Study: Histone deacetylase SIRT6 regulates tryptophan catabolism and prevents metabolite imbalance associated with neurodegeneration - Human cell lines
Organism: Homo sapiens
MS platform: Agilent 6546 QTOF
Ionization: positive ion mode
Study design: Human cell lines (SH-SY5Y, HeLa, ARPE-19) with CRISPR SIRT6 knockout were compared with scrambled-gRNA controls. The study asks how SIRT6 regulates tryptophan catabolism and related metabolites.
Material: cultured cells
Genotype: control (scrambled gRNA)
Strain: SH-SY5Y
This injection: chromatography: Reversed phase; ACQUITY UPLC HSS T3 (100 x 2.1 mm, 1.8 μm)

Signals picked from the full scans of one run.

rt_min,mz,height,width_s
1.31,183.963,1.6e4,6
1.31,132.021,1.4e4,6
1.31,280.978,1.4e4,5
1.31,111.508,1.3e4,6
1.31,146.081,1.3e4,4
1.33,51.057,9.0e4,4
1.33,130.086,6.6e4,5
1.33,133.097,5.6e4,5
1.33,215.087,3.9e4,5
1.33,216.226,2.9e4,18
1.33,398.905,2.6e4,6
1.33,310.975,2.2e4,8
1.33,214.139,1.9e4,9
1.33,384.926,1.6e4,8
1.35,140.068,8.6e4,6
1.35,288.921,8.6e4,5
1.35,193.973,6.6e4,5
1.35,65.012,5.0e4,6
1.35,160.180,4.7e4,16
1.35,410.919,2.3e4,8
1.35,154.083,1.8e4,8
1.35,75.091,1.5e4,15
1.35,364.929,1.4e4,8
1.35,215.232,1.4e4,18
1.37,634.875,9.2e4,6
1.37,169.094,9.1e4,8
1.37,702.862,8.7e4,6
1.37,680.867,7.5e4,4
1.37,132.003,7.4e4,8
1.37,168.147,6.6e4,8
1.37,770.849,6.2e4,6
1.37,748.855,6.0e4,4
1.37,816.842,4.8e4,4
1.37,178.058,3.7e4,9
1.37,884.829,3.7e4,4
1.37,906.823,3.0e4,5
1.37,279.229,3.0e4,8
1.37,952.816,2.9e4,4
1.37,858.833,2.5e4,5
1.37,926.819,2.2e4,5
1.37,696.844,2.0e4,4
1.37,307.260,2.0e4,6
1.37,974.811,1.9e4,5
1.37,994.806,1.8e4,5
1.37,722.857,1.8e4,5
1.37,750.852,1.7e4,4
1.37,614.878,1.7e4,4
1.37,463.026,1.5e4,5
1.37,654.869,1.3e4,5
1.39,406.948,8.9e4,5
1.39,742.019,8.6e4,5
1.39,696.015,8.6e4,5
1.39,474.935,8.1e4,5
1.39,564.904,7.0e4,5
1.39,632.890,5.7e4,5
1.39,594.884,3.0e4,5
1.39,685.898,2.7e4,5
1.39,790.846,2.6e4,5
1.39,582.271,2.4e4,15
1.39,730.845,2.2e4,5
1.39,618.895,2.2e4,5
1.39,708.864,2.1e4,5
1.39,798.833,1.9e4,5
1.39,866.820,1.8e4,5
1.41,899.977,1.0e5,5
1.41,368.882,9.5e4,5
1.41,967.964,8.3e4,5
1.41,436.869,7.7e4,5
1.41,504.856,6.5e4,5
1.41,572.844,5.1e4,5
1.41,106.950,3.2e4,8
1.41,174.937,2.0e4,6
1.41,414.875,1.5e4,6
1.43,191.076,1.0e5,9
1.43,242.925,7.3e4,6
1.43,259.064,3.9e4,6
1.43,327.051,3.8e4,6
1.43,124.037,3.6e4,8
1.43,159.967,3.2e4,6
1.43,200.040,3.1e4,8
1.43,164.929,2.3e4,5
1.43,310.912,2.0e4,5
1.43,197.100,2.0e4,9
1.43,378.899,1.9e4,5
1.43,113.020,1.8e4,6
1.43,142.948,1.7e4,4
1.43,219.082,1.7e4,5
1.43,143.031,1.5e4,6
1.45,208.890,1.1e5,4
1.45,169.058,7.2e4,4
1.45,184.073,4.1e4,5
1.45,285.994,3.8e4,4
1.45,145.037,2.8e4,9
1.48,140.903,9.0e4,4
1.48,196.864,7.3e4,4
1.48,198.862,6.5e4,4
1.48,264.013,4.4e4,5
1.48,440.725,2.8e4,4
1.48,442.721,2.3e4,4
1.48,326.804,2.1e4,4
1.48,498.683,2.1e4,4
1.48,500.680,1.9e4,4
1.48,438.728,1.4e4,4
1.48,142.900,1.4e4,4
1.58,203.223,6.6e4,4
1.60,129.138,4.6e4,4
1.60,245.233,4.2e4,5
1.60,264.852,3.6e4,4
1.60,324.807,3.2e4,5
1.60,266.849,3.0e4,4
1.60,322.810,2.9e4,5
1.60,382.766,2.7e4,5
1.60,216.922,2.4e4,6
1.60,440.724,2.3e4,6
1.60,442.721,2.1e4,4
1.60,498.683,1.9e4,4
1.60,384.762,1.7e4,8
1.60,380.769,1.7e4,4
1.60,500.680,1.6e4,8
1.60,616.596,1.4e4,4
1.60,326.804,1.4e4,5
1.60,558.638,1.3e4,4
1.60,556.641,1.3e4,4
1.60,438.727,1.2e4,4
1.62,399.143,2.4e4,6
1.62,151.047,1.5e4,14
1.64,219.026,9.4e4,15
1.64,122.071,8.9e4,6
1.64,383.115,6.8e4,6
1.64,782.440,6.5e4,11
1.64,548.610,6.4e4,9
1.64,784.438,5.2e4,11
1.64,664.526,3.9e4,8
1.64,164.029,3.6e4,13
1.64,778.446,3.0e4,10
1.64,796.418,2.4e4,11
1.64,722.485,2.2e4,8
1.64,724.482,2.2e4,9
1.64,956.316,2.0e4,10
1.64,898.358,2.0e4,9
1.64,144.047,1.9e4,5
1.64,960.310,1.8e4,9
1.64,670.714,1.8e4,8
1.64,846.586,1.7e4,6
1.64,668.716,1.6e4,6
1.64,900.354,1.5e4,9
1.64,802.409,1.5e4,10
1.64,221.987,1.5e4,10
1.64,844.590,1.4e4,6
1.64,566.580,1.4e4,10
1.64,620.544,1.3e4,9
1.64,610.759,1.3e4,6
1.64,308.954,1.2e4,13
1.66,490.651,8.7e4,10
1.66,154.058,7.5e4,9
1.66,606.568,6.5e4,10
1.66,428.699,5.7e4,10
1.66,780.444,5.6e4,10
1.66,318.969,5.5e4,9
1.66,261.011,5.2e4,10
1.66,608.565,5.2e4,10
1.66,546.612,4.8e4,10
1.66,550.607,4.5e4,9
1.66,604.571,4.1e4,10
1.66,318.773,3.9e4,11
1.66,320.966,3.9e4,9
1.66,376.928,3.5e4,9
1.66,666.524,3.3e4,9
1.66,494.841,3.3e4,9
1.66,248.998,3.3e4,13
1.66,378.925,3.2e4,9
1.66,486.657,3.1e4,10
1.66,448.666,3.1e4,11
1.66,264.013,2.9e4,15
1.66,271.964,2.7e4,11
1.66,160.034,2.6e4,8
1.66,800.412,2.4e4,11
1.66,506.625,2.4e4,10
1.66,958.314,2.2e4,10
1.66,668.521,2.1e4,9
1.66,564.584,2.1e4,9
1.66,496.839,2.0e4,8
1.66,214.006,2.0e4,5
1.66,622.542,1.9e4,10
1.66,492.844,1.7e4,9
1.66,253.969,1.7e4,6
1.66,726.479,1.7e4,9
1.66,263.008,1.7e4,10
1.66,145.047,1.6e4,10
1.66,544.615,1.6e4,9
1.66,329.923,1.6e4,10
1.66,106.086,1.5e4,6
1.66,552.800,1.5e4,6
1.66,392.705,1.4e4,11
1.66,788.432,1.4e4,10
1.66,331.920,1.2e4,8
1.68,488.654,7.9e4,11
1.68,136.048,7.9e4,6
1.68,370.740,7.6e4,11
1.68,434.689,6.5e4,11
